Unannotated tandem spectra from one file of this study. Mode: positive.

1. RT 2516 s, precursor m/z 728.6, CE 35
288.2(100);
441.2(6);
710.5(6);
711.6(10)

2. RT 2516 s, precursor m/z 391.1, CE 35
227.1(32);
242.1(7);
300.7(5);
305.1(9);
311.9(11);
318.4(4);
319.1(14);
319.9(9);
324.7(4);
326.3(6);
332.5(8);
333.4(43);
346.2(11);
347.1(31);
347.8(43);
352.2(13);
352.8(5);
373.5(5);
382.2(100);
382.9(25);
390.9(5)

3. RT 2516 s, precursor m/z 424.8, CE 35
310.1(34);
333.9(46);
335.0(57);
351.9(34);
352.9(48);
354.1(29);
362.3(28);
363.5(34);
364.3(29);
366.1(45);
367.9(34);
379.9(100);
380.9(91);
381.9(72);
382.9(29);
384.9(30);
397.0(45);
397.7(31);
398.7(58);
399.7(55);
406.2(92);
407.2(90);
410.3(43);
415.1(67);
415.7(37);
416.8(47);
418.2(35);
424.5(99)

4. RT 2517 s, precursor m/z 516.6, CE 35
288.2(100);
507.3(5)

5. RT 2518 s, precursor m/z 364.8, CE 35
185.1(50);
213.2(100);
214.1(4);
281.2(9);
288.3(44)

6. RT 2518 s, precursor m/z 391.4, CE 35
227.2(25);
228.2(6);
242.3(8);
270.3(6);
288.3(5);
304.2(4);
305.2(6);
318.5(5);
319.4(18);
331.9(4);
333.2(31);
346.4(15);
347.2(22);
348.0(34);
352.4(20);
373.2(6);
373.9(5);
382.2(100);
382.8(46)

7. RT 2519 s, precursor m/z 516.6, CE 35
288.1(100)

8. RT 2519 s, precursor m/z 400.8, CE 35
274.0(24);
318.7(20);
328.0(22);
329.3(33);
334.5(28);
336.7(28);
342.6(28);
344.2(26);
345.0(37);
354.8(20);
356.2(43);
356.9(34);
358.0(31);
359.7(24);
372.5(30);
376.8(19);
380.2(19);
382.1(54);
383.1(74);
385.1(32);
386.3(50);
388.1(30);
389.3(22);
390.5(28);
391.5(100);
392.5(37);
394.1(59);
400.7(76)

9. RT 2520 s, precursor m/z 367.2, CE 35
239.7(71);
240.7(50);
257.9(19);
279.9(21);
290.1(18);
294.7(18);
295.8(20);
297.0(25);
302.9(24);
307.8(21);
321.9(20);
323.1(46);
323.9(25);
328.7(19);
339.3(21);
340.6(45);
341.9(26);
342.8(22);
348.6(43);
350.1(60);
352.0(33);
352.7(48);
353.7(24);
357.1(25);
357.9(58);
358.9(19);
365.3(19);
366.8(100)

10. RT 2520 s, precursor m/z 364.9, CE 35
185.1(52);
213.1(100);
214.1(5);
281.2(10);
288.3(43)

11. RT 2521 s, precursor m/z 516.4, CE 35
288.2(100)

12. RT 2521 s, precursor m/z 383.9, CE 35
304.1(16);
304.9(13);
345.0(5);
374.7(100);
375.3(23)

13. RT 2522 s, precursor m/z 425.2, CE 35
334.8(100);
351.9(20);
352.5(41);
354.0(27);
354.9(20);
359.2(22);
364.1(17);
365.7(30);
367.0(17);
367.9(20);
369.4(21);
380.3(35);
380.9(68);
381.9(50);
384.8(18);
396.7(21);
398.6(38);
399.8(60);
407.0(85);
408.3(18);
409.3(18);
415.0(28);
415.8(73);
416.6(26);
418.6(24);
420.0(16);
422.9(17);
424.8(65)

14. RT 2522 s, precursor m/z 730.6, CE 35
271.2(5);
288.3(100);
289.3(78);
290.3(33);
442.2(4);
712.6(15);
713.5(18)

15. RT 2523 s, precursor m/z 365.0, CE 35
185.2(52);
213.1(100);
214.0(6);
281.2(11);
288.3(43)

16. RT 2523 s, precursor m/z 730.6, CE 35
271.1(5);
288.3(100);
289.2(89);
290.3(38);
442.3(5);
443.4(6);
556.3(4);
712.6(13);
713.5(22)

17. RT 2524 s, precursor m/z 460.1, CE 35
332.8(19);
340.7(24);
345.2(100);
377.6(14);
383.8(13);
385.3(12);
387.1(13);
391.4(13);
395.1(15);
396.0(20);
400.1(32);
402.7(12);
415.6(41);
416.9(22);
417.9(17);
420.8(14);
431.6(13);
433.7(23);
441.6(41);
442.4(24);
443.2(53);
443.8(33);
446.6(20);
447.8(31);
450.4(20);
451.0(71);
451.8(13);
459.8(32)

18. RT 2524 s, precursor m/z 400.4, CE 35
273.0(29);
326.9(20);
337.5(28);
338.8(20);
340.1(23);
342.3(23);
343.3(23);
344.9(22);
355.2(36);
356.0(32);
356.9(30);
358.9(29);
359.7(28);
372.8(19);
373.7(25);
375.0(26);
376.9(30);
382.1(58);
383.0(22);
384.2(24);
385.2(33);
386.1(30);
390.0(21);
391.0(100);
391.9(33);
393.6(26);
398.7(19);
400.7(68)

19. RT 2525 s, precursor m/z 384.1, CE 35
304.4(21);
375.0(100)

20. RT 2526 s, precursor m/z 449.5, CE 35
356.8(28);
359.8(35);
361.8(32);
377.0(69);
378.1(34);
380.9(37);
381.8(27);
387.0(35);
387.8(28);
388.9(29);
389.8(51);
391.1(50);
392.9(32);
404.9(74);
406.0(60);
410.1(27);
420.8(38);
422.6(44);
423.8(51);
431.0(69);
432.1(49);
433.6(52);
434.6(39);
437.5(34);
438.9(38);
439.9(94);
440.9(100);
443.9(27)

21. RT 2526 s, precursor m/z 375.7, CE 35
119.0(19);
218.0(16);
246.9(34);
247.9(82);
248.9(33);
264.6(35);
302.9(35);
304.2(36);
305.0(29);
310.6(17);
317.9(30);
318.9(27);
330.9(88);
331.9(100);
333.1(25);
347.0(24);
348.0(23);
348.7(50);
349.7(24);
351.8(24);
357.0(64);
358.1(35);
361.0(24);
363.6(23);
364.9(23);
365.9(40);
366.9(64);
369.4(33)

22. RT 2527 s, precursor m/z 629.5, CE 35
288.3(100);
611.4(4);
612.5(7)

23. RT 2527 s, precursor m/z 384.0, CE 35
304.4(24);
374.9(100)

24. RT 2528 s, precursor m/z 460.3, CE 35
175.0(21);
310.5(12);
331.7(11);
340.9(17);
345.3(83);
367.5(12);
385.4(19);
386.5(12);
387.5(12);
396.0(21);
399.3(17);
400.4(14);
409.6(10);
415.1(10);
416.0(28);
416.8(16);
417.7(11);
420.5(14);
424.8(11);
431.9(30);
433.8(10);
440.4(12);
441.7(27);
442.4(45);
443.3(44);
451.0(100);
451.9(24);
454.7(11)

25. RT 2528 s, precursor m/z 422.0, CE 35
317.9(16);
331.8(100);
332.8(8);
335.0(6);
347.8(6);
349.6(46);
353.4(5);
361.0(6);
362.9(11);
364.6(7);
372.2(6);
376.9(10);
377.8(12);
378.9(11);
380.5(12);
381.9(6);
382.8(10);
394.0(9);
403.0(11);
404.0(22);
407.1(7);
409.5(6);
412.7(81);
413.6(19);
415.1(9);
416.1(10);
419.8(8);
422.0(18)

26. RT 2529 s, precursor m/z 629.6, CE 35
271.3(5);
288.1(100);
611.7(4);
612.5(5)

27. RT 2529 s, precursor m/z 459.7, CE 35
332.5(46);
344.4(25);
345.2(100);
367.0(35);
386.2(24);
389.2(26);
389.8(41);
395.4(28);
399.1(27);
401.2(35);
407.0(27);
414.7(74);
415.5(32);
416.1(32);
417.2(57);
420.6(27);
432.0(29);
433.0(24);
441.2(66);
442.0(36);
443.1(55);
443.9(28);
445.0(44);
447.8(50);
450.1(61);
450.8(79);
454.6(27);
459.7(68)

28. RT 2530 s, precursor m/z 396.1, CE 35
312.2(100);
320.7(9);
322.0(8);
323.1(10);
324.2(15);
325.1(11);
325.9(8);
332.6(13);
336.3(9);
338.1(19);
339.1(10);
339.7(21);
340.5(8);
341.7(9);
351.1(13);
352.6(68);
353.6(8);
356.4(9);
369.1(8);
369.9(13);
370.7(13);
377.3(10);
378.2(27);
379.2(43);
380.8(18);
386.0(13);
386.7(56);
387.4(38)

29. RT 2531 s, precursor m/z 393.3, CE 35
175.0(16);
286.6(7);
287.6(11);
288.2(55);
302.9(22);
305.8(14);
320.1(10);
320.8(15);
321.9(21);
323.7(7);
329.6(7);
331.8(6);
334.8(7);
348.1(8);
349.2(16);
350.0(16);
352.2(7);
374.2(7);
375.1(16);
375.8(13);
378.6(7);
380.8(7);
382.0(9);
383.0(6);
383.9(100);
384.8(33);
386.3(10);
387.3(7)

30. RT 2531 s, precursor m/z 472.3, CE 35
344.9(25);
379.8(15);
397.9(17);
398.9(23);
402.0(19);
406.9(15);
408.2(24);
410.1(16);
411.9(19);
413.6(14);
416.0(21);
427.7(55);
428.5(29);
429.6(29);
430.8(29);
431.8(24);
440.8(16);
444.5(19);
446.8(22);
453.6(31);
454.5(55);
456.2(40);
457.5(36);
460.0(25);
462.1(30);
462.9(68);
463.6(100);
464.5(15)

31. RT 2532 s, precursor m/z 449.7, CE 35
322.2(46);
358.9(36);
360.1(47);
375.6(35);
376.5(41);
378.1(49);
379.8(37);
382.7(49);
388.0(41);
389.2(35);
392.2(35);
405.0(52);
405.8(86);
406.7(39);
421.1(55);
422.0(38);
423.9(54);
424.9(31);
431.3(89);
432.3(64);
434.4(34);
435.8(38);
437.0(34);
438.3(38);
439.9(100);
440.9(77);
441.6(43);
449.7(69)

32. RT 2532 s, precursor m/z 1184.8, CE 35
398.4(31);
614.6(47);
681.2(31);
740.8(24);
875.8(16);
882.4(30);
905.5(22);
925.3(6);
932.8(47);
969.5(10);
971.9(58);
999.1(100);
1037.5(9);
1038.7(17);
1094.3(30);
1097.9(30);
1108.6(58);
1110.7(35);
1166.0(35);
1167.7(16)

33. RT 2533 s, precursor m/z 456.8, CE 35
329.3(24);
345.7(15);
370.8(16);
378.9(20);
382.9(21);
384.8(17);
392.6(18);
394.0(16);
395.7(26);
396.5(18);
398.5(28);
400.4(23);
401.8(21);
412.5(31);
416.0(16);
428.2(16);
430.5(17);
438.1(45);
439.3(66);
440.6(37);
441.5(30);
444.4(43);
447.6(100);
448.3(20);
449.7(16);
450.7(22);
451.5(20);
456.9(46)

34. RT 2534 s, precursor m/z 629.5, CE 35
288.3(100);
612.5(6)

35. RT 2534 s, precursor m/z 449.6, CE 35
346.0(30);
375.1(38);
376.5(61);
378.1(30);
379.8(51);
385.7(33);
389.7(35);
394.7(37);
404.8(81);
405.9(94);
407.9(35);
417.0(33);
420.7(37);
421.7(36);
422.7(51);
423.7(95);
431.0(80);
432.1(56);
433.1(46);
434.3(71);
437.6(57);
439.2(34);
440.1(100);
441.0(46);
441.8(30);
443.6(66);
447.1(39);
449.7(75)

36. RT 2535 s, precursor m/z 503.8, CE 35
281.1(53);
298.7(71);
358.7(18);
377.0(28);
394.9(20);
413.7(18);
415.0(56);
431.2(18);
433.5(25);
439.6(25);
440.7(27);
444.1(31);
445.2(24);
458.9(23);
459.9(75);
460.9(24);
462.2(24);
464.4(24);
477.8(28);
478.7(22);
485.2(36);
485.9(69);
486.7(30);
488.5(35);
493.7(46);
494.7(100);
498.4(18);
504.1(40)

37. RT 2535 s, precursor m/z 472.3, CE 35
345.0(20);
346.0(15);
365.8(19);
397.8(18);
398.9(15);
408.6(17);
409.5(20);
411.2(15);
413.4(18);
415.0(17);
416.8(19);
418.4(14);
421.3(16);
428.0(44);
428.8(25);
445.8(29);
446.9(20);
449.2(14);
452.6(26);
454.2(84);
455.4(22);
456.9(25);
458.1(16);
460.6(27);
462.8(100);
464.0(22);
471.9(58);
472.6(14)

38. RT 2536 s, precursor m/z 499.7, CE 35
384.3(54);
385.3(19);
387.1(22);
407.7(26);
410.0(26);
415.2(22);
424.1(23);
425.9(38);
427.4(20);
428.1(23);
435.2(36);
437.0(21);
443.8(21);
455.0(29);
455.9(45);
457.0(29);
472.7(28);
473.9(20);
479.0(26);
481.1(80);
482.3(65);
483.3(25);
484.3(70);
485.6(24);
487.3(76);
490.5(100);
491.1(51);
499.9(58)

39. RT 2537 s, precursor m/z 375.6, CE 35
173.8(21);
247.1(23);
247.9(95);
287.9(20);
300.8(39);
303.0(19);
304.4(97);
309.6(26);
314.5(20);
318.1(35);
319.0(23);
330.9(100);
331.9(76);
332.6(25);
336.1(27);
347.0(19);
348.1(30);
348.9(23);
349.7(27);
351.0(22);
351.8(21);
354.7(25);
357.2(66);
358.1(26);
361.1(33);
365.9(43);
366.8(44);
375.8(36)

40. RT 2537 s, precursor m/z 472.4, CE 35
345.0(15);
346.0(18);
384.3(17);
394.6(16);
397.3(25);
399.1(17);
404.2(13);
411.9(14);
413.2(22);
415.6(23);
418.9(16);
420.1(14);
427.1(18);
428.0(29);
429.1(22);
430.9(14);
446.7(16);
453.0(15);
454.2(65);
455.1(19);
458.0(15);
459.2(22);
460.4(39);
462.9(100);
463.7(29);
464.5(19);
466.2(32);
472.7(23)

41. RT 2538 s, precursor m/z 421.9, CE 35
316.9(9);
317.9(22);
330.9(18);
331.9(100);
335.7(7);
348.1(12);
349.1(31);
349.7(26);
357.3(8);
360.9(8);
363.0(22);
364.3(9);
377.3(10);
378.1(15);
378.9(10);
382.2(10);
393.9(7);
395.9(7);
396.8(7);
402.1(8);
403.1(14);
404.1(23);
408.0(10);
412.5(79);
413.4(10);
415.8(13);
419.6(10);
421.8(16)

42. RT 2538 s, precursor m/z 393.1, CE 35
175.2(9);
213.1(5);
288.1(52);
289.2(5);
302.9(23);
305.8(10);
320.1(12);
320.9(12);
321.9(9);
334.0(9);
335.1(6);
336.9(5);
348.7(10);
349.8(12);
350.9(7);
353.2(10);
354.3(5);
364.6(6);
367.8(6);
374.7(8);
375.4(6);
380.4(8);
381.7(6);
382.6(13);
383.7(100);
384.4(34);
386.5(5);
392.7(11)

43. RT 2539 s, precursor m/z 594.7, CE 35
463.3(26);
481.4(100);
485.6(15);
501.8(19);
520.2(23);
521.0(22);
522.7(40);
526.6(27);
530.6(25);
531.5(15);
538.0(17);
539.0(17);
550.4(25);
551.2(23);
552.4(26);
553.5(30);
568.9(19);
576.0(19);
576.6(70);
577.7(47);
579.9(38);
580.8(17);
582.4(38);
583.2(27);
585.2(68);
586.1(44);
588.0(18);
594.5(23)

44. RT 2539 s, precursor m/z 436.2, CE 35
331.9(20);
345.8(34);
346.9(10);
362.0(9);
362.9(8);
363.8(15);
364.6(11);
365.6(9);
366.8(10);
371.9(8);
375.8(8);
376.6(14);
378.0(7);
378.9(7);
390.9(9);
392.0(15);
392.8(15);
395.8(8);
407.9(8);
410.7(8);
418.0(24);
418.9(8);
421.1(19);
421.9(10);
424.2(16);
426.9(100);
427.6(35);
436.0(24)

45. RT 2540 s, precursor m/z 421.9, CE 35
316.9(8);
317.8(20);
327.9(8);
331.0(21);
331.8(100);
335.1(10);
346.4(6);
347.8(8);
348.9(18);
349.7(35);
354.0(6);
361.0(6);
362.9(14);
364.3(6);
365.3(6);
377.0(12);
377.9(17);
378.9(6);
392.9(12);
397.4(7);
401.4(8);
403.1(20);
404.1(18);
407.7(8);
412.1(27);
412.9(79);
419.9(7);
421.6(15)

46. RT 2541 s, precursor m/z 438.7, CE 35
292.1(11);
309.2(11);
329.0(28);
332.3(11);
349.0(25);
354.0(14);
366.2(17);
366.8(31);
369.0(17);
375.2(11);
378.2(13);
384.9(12);
393.8(44);
395.0(32);
395.9(34);
399.4(18);
406.4(11);
409.9(19);
411.4(30);
412.6(22);
420.2(37);
421.3(38);
423.4(24);
426.5(25);
428.4(34);
429.3(100);
430.3(23);
438.8(59)

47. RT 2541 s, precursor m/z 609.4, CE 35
477.0(51);
477.9(23);
482.1(19);
501.1(26);
520.2(29);
520.9(23);
523.0(25);
535.2(33);
536.8(30);
537.5(39);
541.4(20);
542.5(25);
544.7(45);
545.5(26);
546.9(22);
548.7(66);
551.5(19);
554.5(24);
565.9(55);
566.7(21);
583.6(20);
590.5(32);
591.4(57);
596.9(74);
598.4(29);
599.7(32);
600.6(100);
609.1(33)

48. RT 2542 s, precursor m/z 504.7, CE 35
369.1(18);
414.8(22);
416.2(17);
417.5(44);
430.5(25);
431.4(19);
432.8(20);
438.7(21);
440.7(26);
444.2(18);
449.1(24);
460.2(56);
460.9(41);
462.0(27);
463.0(22);
464.3(18);
478.8(20);
485.7(21);
486.3(24);
487.0(70);
489.4(44);
492.3(21);
493.2(26);
495.0(100);
495.6(66);
496.5(23);
498.0(32);
504.8(48)

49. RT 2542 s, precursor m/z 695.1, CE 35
460.2(8);
466.6(8);
473.4(8);
537.0(9);
581.4(11);
618.6(12);
620.0(21);
623.4(20);
626.0(12);
628.8(8);
630.7(12);
634.4(27);
636.5(8);
638.3(8);
650.3(10);
651.6(16);
652.5(15);
663.8(8);
674.8(8);
676.6(14);
677.6(25);
678.3(15);
680.9(13);
681.5(12);
683.0(22);
683.6(8);
685.8(100);
686.4(41)

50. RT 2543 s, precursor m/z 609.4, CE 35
463.7(23);
477.3(38);
478.0(24);
480.7(31);
482.1(49);
519.3(20);
522.1(27);
534.8(53);
536.9(59);
541.1(22);
545.3(26);
546.5(25);
550.0(25);
553.9(22);
565.4(60);
567.9(29);
590.6(63);
591.6(81);
592.7(29);
593.6(29);
594.5(43);
595.8(31);
596.8(99);
597.6(31);
598.3(32);
599.8(100);
600.6(69);
605.5(33)

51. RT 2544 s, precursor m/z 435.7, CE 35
308.2(28);
331.9(35);
345.0(34);
345.8(74);
362.0(33);
362.9(37);
363.8(70);
366.0(29);
374.9(40);
376.0(30);
378.8(34);
380.8(28);
391.0(50);
391.9(39);
392.8(41);
393.7(33);
408.8(32);
409.9(32);
416.7(27);
417.3(32);
418.1(100);
420.5(30);
421.5(41);
423.7(51);
425.9(66);
426.8(89);
427.5(37);
435.9(56)
